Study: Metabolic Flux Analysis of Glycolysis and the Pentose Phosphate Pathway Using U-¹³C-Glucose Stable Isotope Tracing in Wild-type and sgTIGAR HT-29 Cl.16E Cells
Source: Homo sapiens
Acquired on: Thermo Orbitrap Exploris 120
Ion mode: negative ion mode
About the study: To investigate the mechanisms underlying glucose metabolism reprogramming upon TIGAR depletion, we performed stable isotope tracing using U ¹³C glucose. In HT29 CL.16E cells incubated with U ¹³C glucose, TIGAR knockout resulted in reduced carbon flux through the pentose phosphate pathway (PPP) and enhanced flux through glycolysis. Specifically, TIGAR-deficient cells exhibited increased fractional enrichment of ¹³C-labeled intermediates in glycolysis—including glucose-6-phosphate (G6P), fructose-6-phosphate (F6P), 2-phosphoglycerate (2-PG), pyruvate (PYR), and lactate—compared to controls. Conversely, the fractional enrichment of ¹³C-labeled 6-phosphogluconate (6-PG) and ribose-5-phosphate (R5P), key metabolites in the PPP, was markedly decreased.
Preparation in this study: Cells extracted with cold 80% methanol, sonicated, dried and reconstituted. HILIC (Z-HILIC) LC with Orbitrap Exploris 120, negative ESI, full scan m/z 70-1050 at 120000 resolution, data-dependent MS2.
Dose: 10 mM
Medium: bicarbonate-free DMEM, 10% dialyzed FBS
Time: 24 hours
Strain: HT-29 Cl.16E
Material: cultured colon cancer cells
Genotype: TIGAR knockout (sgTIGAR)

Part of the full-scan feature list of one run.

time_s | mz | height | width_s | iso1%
211 | 838.006 | 3.4e5 | 6 | -
211 | 112.986 | 3.3e5 | 4 | -
211 | 836.674 | 2.1e5 | 5 | -
211 | 694.001 | 1.9e5 | 2 | -
212 | 836.009 | 2.6e5 | 5 | -
212 | 87.973 | 2.4e5 | 5 | -
212 | 89.024 | 1.7e6 | 1 | -
212 | 132.868 | 1.4e6 | 6 | -
212 | 134.865 | 8.3e5 | 6 | -
212 | 318.980 | 1.9e5 | 6 | -
212 | 165.837 | 1.9e6 | 3 | -
212 | 128.892 | 1.7e6 | 5 | -
212 | 162.839 | 1.7e6 | 1 | -
212 | 78.959 | 4.8e5 | 4 | -
212 | 126.031 | 2.7e5 | 9 | -
213 | 134.866 | 4.6e5 | 5 | -
213 | 117.019 | 3.3e5 | 6 | -
213 | 695.998 | 1.9e5 | 2 | -
213 | 145.062 | 2.5e5 | 8 | -
213 | 148.053 | 1.0e6 | 1 | -
214 | 146.046 | 1.2e6 | 1 | -
214 | 116.035 | 9.1e5 | 1 | -
214 | 100.040 | 2.8e5 | 7 | -
214 | 160.842 | 1.7e6 | 6 | -
214 | 80.965 | 7.2e5 | 3 | -
214 | 76.031 | 8.0e5 | 1 | -
214 | 150.059 | 6.4e5 | 1 | -
214 | 102.020 | 4.6e5 | 4 | -
214 | 276.932 | 4.5e5 | 4 | -
214 | 100.031 | 3.9e5 | 1 | -
214 | 290.050 | 2.3e5 | 5 | -
214 | 73.030 | 2.2e5 | 17 | -
214 | 131.045 | 1.9e5 | 3 | -
214 | 86.052 | 1.9e5 | 1 | -
214 | 134.884 | 1.9e5 | 5 | -
214 | 120.049 | 1.6e6 | 1 | -
214 | 130.087 | 7.1e5 | 1 | -
214 | 88.040 | 6.4e5 | 6 | -
214 | 198.954 | 4.4e5 | 5 | -
214 | 70.946 | 2.9e5 | 9 | -
214 | 179.860 | 2.5e5 | 5 | -
214 | 91.031 | 2.4e5 | 2 | -
215 | 162.839 | 1.9e6 | 2 | -
215 | 104.035 | 6.8e5 | 1 | -
215 | 177.860 | 3.7e5 | 7 | -
215 | 193.026 | 2.7e5 | 5 | -
215 | 182.862 | 2.1e5 | 6 | -
215 | 96.970 | 8.4e5 | 5 | -
215 | 271.039 | 8.1e5 | 6 | -
215 | 100.031 | 6.8e5 | 2 | -
215 | 78.959 | 6.0e5 | 4 | -
215 | 146.867 | 4.1e5 | 6 | -
215 | 142.051 | 3.4e5 | 6 | -
215 | 107.045 | 3.1e5 | 2 | -
215 | 221.060 | 3.1e5 | 8 | -
215 | 87.056 | 2.5e5 | 3 | -
215 | 72.943 | 2.1e5 | 8 | -
215 | 88.059 | 1.9e5 | 2 | -
215 | 116.035 | 2.0e6 | 2 | 11
215 | 150.059 | 1.5e6 | 2 | -
215 | 327.024 | 1.4e6 | 5 | 7
215 | 288.054 | 9.9e5 | 5 | -
215 | 197.808 | 8.5e5 | 3 | -
215 | 147.049 | 8.1e5 | 3 | -
215 | 158.939 | 5.4e5 | 5 | -
215 | 86.052 | 5.2e5 | 2 | -
215 | 199.805 | 5.2e5 | 3 | -
215 | 98.025 | 4.1e5 | 6 | -
215 | 211.073 | 3.8e5 | 7 | -
215 | 209.155 | 3.1e5 | 14 | -
215 | 102.038 | 3.0e5 | 3 | -
215 | 221.058 | 2.7e5 | 6 | -
215 | 283.030 | 2.6e5 | 5 | -
215 | 227.022 | 2.3e5 | 4 | -
215 | 324.023 | 2.1e5 | 5 | -
215 | 155.911 | 1.5e6 | 2 | -
215 | 324.030 | 9.2e5 | 5 | -
215 | 174.861 | 2.9e5 | 6 | -
215 | 319.007 | 2.6e5 | 4 | -
215 | 105.039 | 2.3e5 | 2 | -
215 | 195.033 | 1.9e5 | 5 | -
216 | 194.906 | 8.4e5 | 2 | -
216 | 326.027 | 4.9e5 | 4 | -
216 | 299.030 | 2.4e5 | 5 | -
216 | 286.104 | 2.1e5 | 3 | -
216 | 135.895 | 1.4e6 | 1 | -
216 | 130.087 | 1.0e6 | 2 | -
216 | 132.886 | 1.0e6 | 7 | -
216 | 164.838 | 8.3e5 | 5 | -
216 | 180.860 | 5.0e5 | 6 | -
216 | 144.870 | 3.6e5 | 7 | -
216 | 519.096 | 3.0e5 | 3 | -
216 | 196.036 | 2.2e5 | 4 | -
216 | 108.902 | 2.0e5 | 4 | -
216 | 483.119 | 8.4e5 | 2 | -
216 | 156.912 | 5.4e5 | 7 | -
216 | 456.192 | 4.2e5 | 2 | -
216 | 447.162 | 3.6e5 | 2 | -
216 | 134.047 | 3.4e5 | 8 | -
216 | 131.890 | 3.2e5 | 8 | -
216 | 191.020 | 3.1e5 | 4 | -
216 | 270.043 | 2.2e5 | 4 | -
217 | 155.911 | 1.7e6 | 2 | -
217 | 166.837 | 1.4e6 | 3 | -
217 | 157.908 | 1.3e6 | 6 | 17
217 | 96.922 | 1.1e6 | 4 | -
217 | 168.832 | 9.9e5 | 2 | -
217 | 367.027 | 7.5e5 | 3 | -
217 | 482.124 | 3.8e5 | 2 | -
217 | 292.080 | 3.1e5 | 2 | -
217 | 176.859 | 1.9e5 | 3 | -
217 | 299.093 | 1.9e5 | 2 | -
217 | 158.847 | 1.9e5 | 5 | -
217 | 89.024 | 2.0e6 | 5 | -
217 | 295.090 | 1.3e6 | 3 | -
217 | 229.093 | 1.1e6 | 2 | -
217 | 164.072 | 1.1e6 | 6 | -
217 | 116.929 | 8.1e5 | 6 | -
217 | 208.845 | 6.6e5 | 4 | -
217 | 297.087 | 4.8e5 | 2 | -
217 | 201.071 | 4.7e5 | 5 | -
217 | 178.859 | 4.1e5 | 5 | -
217 | 169.831 | 3.2e5 | 2 | -
217 | 219.845 | 3.2e5 | 1 | -
217 | 253.093 | 2.9e5 | 4 | -
217 | 154.881 | 2.9e5 | 2 | -
217 | 342.934 | 2.8e5 | 2 | -
217 | 193.026 | 2.6e5 | 2 | -
217 | 346.932 | 2.6e5 | 2 | -
217 | 345.933 | 2.4e5 | 3 | -
217 | 200.806 | 2.2e5 | 3 | -
217 | 114.920 | 2.2e5 | 6 | -
217 | 283.081 | 1.5e6 | 4 | -
217 | 270.798 | 1.4e6 | 4 | -
217 | 266.804 | 1.2e6 | 4 | -
217 | 210.842 | 1.0e6 | 4 | -
217 | 247.104 | 9.7e5 | 4 | -
217 | 297.096 | 6.7e5 | 2 | -
217 | 150.887 | 6.0e5 | 4 | -
217 | 152.884 | 5.9e5 | 4 | -
217 | 212.839 | 5.1e5 | 3 | -
217 | 262.123 | 5.1e5 | 3 | -
217 | 285.078 | 4.6e5 | 5 | -
217 | 348.103 | 4.0e5 | 1 | -
217 | 328.757 | 3.7e5 | 3 | -
217 | 281.249 | 3.5e5 | 14 | 29
217 | 348.933 | 3.3e5 | 2 | -
217 | 284.775 | 3.3e5 | 4 | -
217 | 203.131 | 2.9e5 | 1 | -
217 | 344.932 | 2.6e5 | 2 | -
217 | 230.801 | 2.2e5 | 2 | -
217 | 130.051 | 2.1e5 | 7 | -
217 | 182.857 | 2.0e5 | 6 | -
217 | 198.809 | 1.9e5 | 3 | -
217 | 268.801 | 1.9e6 | 4 | -
217 | 84.951 | 1.2e6 | 5 | -
217 | 116.072 | 9.8e5 | 7 | -
217 | 119.073 | 7.2e5 | 8 | -
217 | 179.056 | 4.9e5 | 8 | -
217 | 272.795 | 4.6e5 | 4 | -
217 | 204.071 | 4.4e5 | 2 | -
217 | 168.989 | 4.2e5 | 13 | -
217 | 236.799 | 3.8e5 | 1 | -
217 | 221.046 | 3.7e5 | 6 | -
217 | 576.565 | 3.6e5 | 4 | -
217 | 234.802 | 3.5e5 | 2 | -
217 | 504.630 | 3.4e5 | 3 | -
217 | 203.067 | 3.3e5 | 2 | -
217 | 203.082 | 3.3e5 | 6 | -
217 | 520.604 | 2.8e5 | 3 | -
217 | 160.044 | 2.4e5 | 4 | -
217 | 286.772 | 2.3e5 | 2 | -
217 | 234.799 | 2.3e5 | 1 | -
217 | 592.539 | 2.0e5 | 2 | -
218 | 114.056 | 1.8e6 | 3 | -
218 | 120.049 | 1.7e6 | 2 | -
218 | 167.834 | 1.6e6 | 3 | -
218 | 153.869 | 1.2e6 | 3 | -
218 | 132.900 | 9.6e5 | 5 | -
218 | 118.069 | 6.7e5 | 13 | -
218 | 170.833 | 6.5e5 | 5 | -
218 | 116.063 | 5.6e5 | 14 | -
218 | 326.760 | 4.4e5 | 3 | -
218 | 168.836 | 3.9e5 | 5 | -
218 | 502.633 | 3.9e5 | 4 | -
218 | 518.606 | 3.0e5 | 4 | -
218 | 446.671 | 2.9e5 | 2 | -
218 | 578.562 | 2.9e5 | 3 | -
218 | 574.568 | 2.8e5 | 3 | -
218 | 324.763 | 2.6e5 | 3 | -
218 | 147.045 | 2.5e5 | 10 | -
218 | 460.648 | 2.5e5 | 4 | -
218 | 810.397 | 2.3e5 | 4 | -
218 | 159.041 | 2.3e5 | 4 | -
218 | 72.045 | 1.9e5 | 5 | -
218 | 195.811 | 1.9e6 | 4 | -
218 | 164.072 | 1.0e6 | 1 | 15
218 | 155.866 | 9.3e5 | 3 | -
218 | 255.233 | 8.9e5 | 14 | 21
218 | 88.040 | 4.6e5 | 1 | -
218 | 201.802 | 4.3e5 | 4 | -
218 | 500.635 | 3.6e5 | 3 | -
218 | 117.066 | 3.5e5 | 12 | -
218 | 562.588 | 3.4e5 | 4 | -
218 | 172.830 | 3.2e5 | 5 | -
218 | 516.609 | 2.7e5 | 4 | -
218 | 634.524 | 2.1e5 | 3 | -
218 | 814.391 | 2.1e5 | 3 | -
218 | 386.715 | 1.9e5 | 3 | -
218 | 199.805 | 1.4e6 | 4 | -
218 | 112.922 | 6.9e5 | 8 | -
218 | 560.591 | 4.2e5 | 3 | -
218 | 444.674 | 3.4e5 | 3 | -
218 | 558.594 | 2.7e5 | 4 | -
218 | 812.394 | 2.6e5 | 3 | -
218 | 138.890 | 2.3e5 | 4 | -
218 | 796.420 | 2.2e5 | 3 | -
218 | 130.087 | 1.2e6 | 2 | -
218 | 114.921 | 3.4e5 | 11 | -
218 | 442.677 | 3.3e5 | 4 | -
218 | 98.949 | 3.2e5 | 6 | -
218 | 826.371 | 2.3e5 | 2 | -
219 | 283.264 | 4.4e5 | 14 | -
219 | 794.423 | 2.1e5 | 2 | -
219 | 253.217 | 2.1e5 | 9 | -
219 | 182.930 | 2.0e6 | 2 | 15
219 | 295.820 | 2.1e5 | 3 | -
219 | 116.972 | 2.1e5 | 2 | -
220 | 285.002 | 9.4e5 | 4 | 14
220 | 116.929 | 9.0e5 | 4 | -
220 | 167.835 | 8.0e5 | 2 | -
220 | 88.040 | 3.1e5 | 8 | -
220 | 144.866 | 2.8e5 | 4 | -
220 | 164.072 | 9.5e5 | 6 | -
220 | 190.859 | 2.5e5 | 2 | -
220 | 146.863 | 2.1e5 | 4 | -
220 | 123.048 | 7.6e5 | 5 | -
220 | 219.845 | 6.9e5 | 2 | -
220 | 257.819 | 6.4e5 | 2 | -
220 | 255.822 | 6.0e5 | 2 | -
220 | 221.842 | 4.6e5 | 2 | -
220 | 259.816 | 2.6e5 | 2 | -
220 | 261.892 | 1.9e5 | 2 | -
221 | 119.947 | 1.5e6 | 3 | -
221 | 118.041 | 1.2e6 | 1 | -
221 | 309.941 | 8.6e5 | 2 | -
221 | 105.038 | 7.5e5 | 5 | -
221 | 121.944 | 5.1e5 | 4 | -
221 | 146.966 | 1.2e6 | 2 | -
221 | 311.938 | 5.1e5 | 2 | -
221 | 89.043 | 1.9e6 | 3 | -
221 | 201.025 | 1.2e6 | 7 | -
221 | 167.066 | 1.0e6 | 2 | -
221 | 158.939 | 2.1e5 | 5 | -
222 | 436.072 | 3.4e5 | 3 | -
222 | 118.970 | 3.3e5 | 2 | -
222 | 305.023 | 3.0e5 | 2 | -
222 | 252.067 | 2.4e5 | 4 | -
222 | 116.972 | 1.0e6 | 3 | -
222 | 217.003 | 7.3e5 | 11 | 12
222 | 223.057 | 6.6e5 | 3 | -
222 | 154.062 | 6.0e5 | 2 | -
222 | 221.060 | 3.3e5 | 3 | -
222 | 134.047 | 3.2e5 | 3 | -
222 | 221.046 | 3.1e5 | 3 | -
222 | 223.020 | 2.8e5 | 2 | -
223 | 114.056 | 1.3e6 | 2 | -
223 | 149.055 | 1.2e6 | 2 | -
223 | 82.954 | 1.2e6 | 2 | -
223 | 136.052 | 8.3e5 | 2 | -
223 | 156.991 | 7.8e5 | 1 | -
223 | 248.072 | 4.8e5 | 2 | -
223 | 372.122 | 3.7e5 | 2 | -
223 | 403.000 | 1.9e5 | 1 | -
223 | 377.146 | 1.5e6 | 2 | -
223 | 565.229 | 3.3e5 | 2 | -
223 | 296.953 | 2.4e5 | 2 | -
223 | 72.993 | 2.0e5 | 3 | -
223 | 108.902 | 1.9e5 | 3 | -
223 | 372.129 | 1.6e6 | 2 | -
223 | 179.056 | 9.5e5 | 3 | -
223 | 184.073 | 5.4e5 | 2 | -
223 | 112.986 | 4.9e5 | 4 | -
223 | 119.035 | 3.6e5 | 3 | -
223 | 377.139 | 2.7e5 | 2 | -
223 | 253.145 | 2.6e5 | 2 | -
223 | 187.080 | 2.4e5 | 1 | -
223 | 367.105 | 2.1e5 | 2 | -
223 | 234.976 | 1.9e5 | 30 | -
223 | 90.019 | 1.1e6 | 2 | -
223 | 389.085 | 1.1e6 | 1 | -
223 | 394.102 | 9.3e5 | 1 | -
223 | 286.104 | 7.8e5 | 1 | -
223 | 75.009 | 7.4e5 | 2 | -
223 | 316.121 | 6.7e5 | 2 | -
223 | 333.078 | 6.6e5 | 1 | -
223 | 278.118 | 5.8e5 | 1 | -
223 | 304.135 | 5.1e5 | 2 | -
223 | 581.189 | 3.9e5 | 1 | -
223 | 275.108 | 3.7e5 | 1 | -
223 | 407.096 | 3.5e5 | 1 | -
223 | 302.064 | 2.6e5 | 1 | -
223 | 83.025 | 2.4e5 | 2 | -
223 | 316.115 | 2.3e5 | 1 | -
223 | 75.000 | 2.3e5 | 3 | -
223 | 312.927 | 2.1e5 | 7 | -
223 | 654.863 | 2.0e5 | 2 | -
223 | 161.046 | 2.0e5 | 4 | -
223 | 412.113 | 1.9e5 | 2 | -
224 | 149.055 | 1.7e6 | 1 | -
224 | 455.163 | 1.2e6 | 1 | -
224 | 100.031 | 9.1e5 | 3 | -
224 | 154.062 | 8.3e5 | 2 | -
224 | 269.079 | 6.8e5 | 2 | -
224 | 71.014 | 5.4e5 | 3 | -
224 | 371.160 | 5.1e5 | 2 | -
224 | 101.024 | 3.7e5 | 4 | -
224 | 211.073 | 3.7e5 | 2 | -
224 | 102.046 | 3.2e5 | 4 | -
224 | 255.090 | 2.5e5 | 2 | -
224 | 73.021 | 2.4e5 | 3 | -
224 | 361.135 | 2.3e5 | 1 | -
224 | 158.997 | 2.2e5 | 2 | -
224 | 201.025 | 1.3e6 | 2 | -
224 | 136.052 | 1.1e6 | 2 | -
224 | 76.040 | 9.1e5 | 2 | -
224 | 87.027 | 7.6e5 | 3 | -
224 | 85.004 | 7.5e5 | 12 | -
224 | 113.024 | 5.4e5 | 2 | -
224 | 158.989 | 5.3e5 | 1 | -
224 | 131.045 | 3.8e5 | 2 | -
224 | 353.149 | 2.3e5 | 1 | -
224 | 103.022 | 2.2e5 | 2 | -
224 | 132.946 | 6.2e5 | 2 | -
224 | 157.994 | 4.4e5 | 1 | -
224 | 77.015 | 3.2e5 | 2 | -
224 | 183.061 | 3.0e5 | 1 | -
224 | 117.038 | 2.9e5 | 3 | -
224 | 85.029 | 2.7e5 | 3 | -
224 | 242.097 | 1.9e5 | 1 | -
225 | 158.998 | 4.0e5 | 2 | -
225 | 172.001 | 2.3e5 | 2 | -
225 | 112.923 | 3.9e5 | 16 | -
226 | 152.996 | 6.5e5 | 1 | -
226 | 134.047 | 3.0e5 | 4 | -
226 | 89.043 | 9.2e5 | 1 | -
226 | 116.072 | 7.0e5 | 7 | -
227 | 253.983 | 2.0e5 | 2 | -
227 | 156.006 | 1.0e6 | 3 | -
227 | 72.097 | 2.5e5 | 2 | -
227 | 338.969 | 6.6e5 | 10 | -
227 | 762.741 | 1.9e5 | 5 | -
227 | 436.946 | 6.6e5 | 10 | -
227 | 820.783 | 4.5e5 | 6 | 28
227 | 396.979 | 3.1e5 | 8 | -
228 | 604.865 | 7.3e5 | 7 | -
228 | 112.052 | 4.0e5 | 14 | -
228 | 299.002 | 3.0e5 | 9 | -
228 | 689.813 | 2.2e5 | 6 | -
228 | 687.814 | 3.7e5 | 7 | -
228 | 1016.737 | 2.5e5 | 4 | -
228 | 430.873 | 2.1e5 | 5 | -
228 | 882.765 | 1.4e6 | 7 | 28
228 | 428.875 | 9.2e5 | 6 | -
228 | 1038.783 | 9.1e5 | 5 | -
228 | 826.856 | 8.5e5 | 8 | -
228 | 720.808 | 7.3e5 | 5 | 18
228 | 624.829 | 7.1e5 | 6 | 19
228 | 230.923 | 4.7e5 | 6 | -
228 | 508.887 | 3.4e5 | 3 | -
228 | 490.857 | 3.2e5 | 9 | -
228 | 918.760 | 3.2e5 | 6 | 25
228 | 983.743 | 2.3e5 | 5 | -
228 | 232.921 | 2.0e5 | 6 | -
228 | 688.809 | 1.0e6 | 7 | -
228 | 622.831 | 9.9e5 | 5 | -
228 | 1040.782 | 8.0e5 | 5 | -
228 | 730.877 | 6.7e5 | 8 | -
228 | 785.791 | 4.8e5 | 6 | -
228 | 606.863 | 3.5e5 | 7 | -
228 | 651.876 | 2.5e5 | 4 | -
228 | 82.984 | 2.4e5 | 3 | -
228 | 1022.809 | 2.0e5 | 6 | -
229 | 426.877 | 1.3e6 | 6 | -
229 | 203.087 | 1.2e6 | 7 | -
229 | 330.898 | 8.8e5 | 6 | -
229 | 134.943 | 8.1e5 | 6 | -
229 | 201.071 | 5.5e5 | 6 | 24
229 | 828.854 | 5.0e5 | 6 | -
229 | 240.992 | 2.2e5 | 11 | -
229 | 1042.780 | 2.0e5 | 5 | -
229 | 786.786 | 1.1e6 | 7 | -
229 | 524.854 | 7.6e5 | 6 | -
229 | 506.888 | 6.7e5 | 8 | -
229 | 338.929 | 3.7e5 | 4 | -
229 | 494.957 | 3.3e5 | 7 | -
229 | 139.976 | 2.9e5 | 4 | -
229 | 436.906 | 2.7e5 | 5 | -
229 | 93.648 | 2.4e5 | 3 | -
229 | 632.860 | 2.3e5 | 4 | -
